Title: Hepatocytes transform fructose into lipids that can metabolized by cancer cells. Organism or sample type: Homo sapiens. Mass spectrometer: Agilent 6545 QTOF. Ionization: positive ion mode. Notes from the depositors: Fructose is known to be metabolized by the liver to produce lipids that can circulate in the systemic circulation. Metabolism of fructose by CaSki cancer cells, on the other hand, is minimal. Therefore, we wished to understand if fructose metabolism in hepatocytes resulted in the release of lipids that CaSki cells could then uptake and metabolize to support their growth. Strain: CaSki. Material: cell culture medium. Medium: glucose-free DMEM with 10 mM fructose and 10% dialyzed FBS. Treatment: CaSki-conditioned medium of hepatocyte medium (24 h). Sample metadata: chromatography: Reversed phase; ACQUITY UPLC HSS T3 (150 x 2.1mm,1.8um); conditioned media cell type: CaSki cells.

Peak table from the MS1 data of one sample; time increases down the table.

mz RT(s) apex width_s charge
670.5 1115 3.3e2 3 -
788.6 1116 3.5e2 7 -
760.5 1116 4.6e2 411 -
616.5 1116 4.3e2 46 -
704.5 1119 3.9e2 33 -
440.4 1120 2.8e2 8 -
199.0 1121 3.4e2 3 -
537.5 1125 3.3e2 3 -
216.9 1125 3.7e2 9 -
284.3 1126 2.8e2 4 -
748.5 1127 3.1e2 12 -
484.4 1127 4.1e2 5 -
892.5 1127 3.6e2 18 -
754.5 1128 6.2e2 6 -
792.6 1128 3.3e2 3 -
770.4 1129 5.6e2 6 -
1351.9 1129 3.4e2 4 -
883.4 1129 2.5e2 3 -
520.5 1130 3.6e2 4 -
944.7 1130 4.7e2 4 -
821.4 1130 3.8e2 4 -
743.4 1131 4.2e2 5 -
723.5 1131 4.8e2 7 -
1325.9 1131 4.8e2 3 1
1366.9 1132 2.5e2 4 -
716.4 1133 3.4e2 13 -
532.5 1134 4.7e2 5 -
440.4 1138 3.2e2 3 -
484.4 1139 3.2e2 10 -
159.0 1141 4.7e2 9 -
304.3 1145 3.3e2 4 -
716.4 1146 3.7e2 13 -
779.6 1146 3.5e2 3 -
704.5 1146 2.7e2 5 -
714.6 1147 3.1e2 4 -
892.5 1151 2.8e2 5 -
177.0 1153 3.9e2 15 -
714.6 1156 4.2e2 5 -
766.6 1158 4.6e2 22 -
564.4 1158 4.1e2 4 -
741.6 1159 3.2e2 3 -
159.0 1159 4.7e2 6 -
216.9 1160 3.3e2 3 -
704.5 1160 3.8e2 15 -
164.9 1160 2.7e2 4 -
748.5 1161 3.1e2 7 -
304.3 1161 2.7e2 2 -
440.4 1163 2.7e2 4 -
402.4 1167 2.7e2 5 -
675.5 1167 3.7e2 3 -
548.5 1169 4.5e2 3 -
284.3 1169 2.8e2 5 -
603.5 1170 6.1e2 6 -
748.5 1170 3.3e2 4 -
569.4 1171 4.8e2 4 -
440.4 1174 2.9e2 4 -
159.0 1177 3.7e2 14 -
565.6 1178 5.7e2 8 -
748.5 1178 4.3e2 8 -
936.6 1181 2.9e2 9 -
177.0 1182 2.9e2 4 -
892.5 1183 4.1e2 70 -
528.4 1184 5.6e2 139 -
440.4 1186 3.3e2 3 -
689.5 1189 3.4e2 4 -
617.5 1191 4.3e2 6 -
596.5 1191 5.6e2 5 -
529.5 1192 3.4e2 5 -
664.5 1192 2.6e2 4 -
338.3 1192 2.8e2 2 -
766.6 1193 3.1e2 10 -
686.2 1193 4.6e2 5 -
620.6 1195 4.8e2 5 -
634.6 1195 3.7e2 2 -
643.5 1196 3.3e2 2 -
150.1 1198 5.5e2 6 -
590.5 1200 4.1e2 5 -
604.6 1200 3.8e2 3 -
664.5 1200 3.3e2 7 -
159.0 1204 2.9e2 5 -
563.4 1205 4.0e2 5 -
484.4 1206 4.7e2 67 -
685.4 1207 3.3e2 15 -
304.3 1211 3.2e2 3 -
484.4 1212 3.7e2 8 -
716.4 1214 3.8e2 74 -
216.9 1215 4.3e2 33 -
264.9 1215 3.2e2 8 -
288.9 1216 5.0e2 87 -
936.6 1216 2.4e2 3 -
792.6 1217 2.9e2 7 -
440.4 1217 2.8e2 4 -
748.5 1218 3.4e2 10 -
752.6 1219 3.6e2 17 -
216.9 1220 4.3e2 14 -
704.5 1221 4.4e2 71 -
304.3 1225 2.9e2 3 -
672.4 1225 2.6e2 5 -
695.7 1228 4.1e2 3 -
616.6 1229 5.1e2 6 -
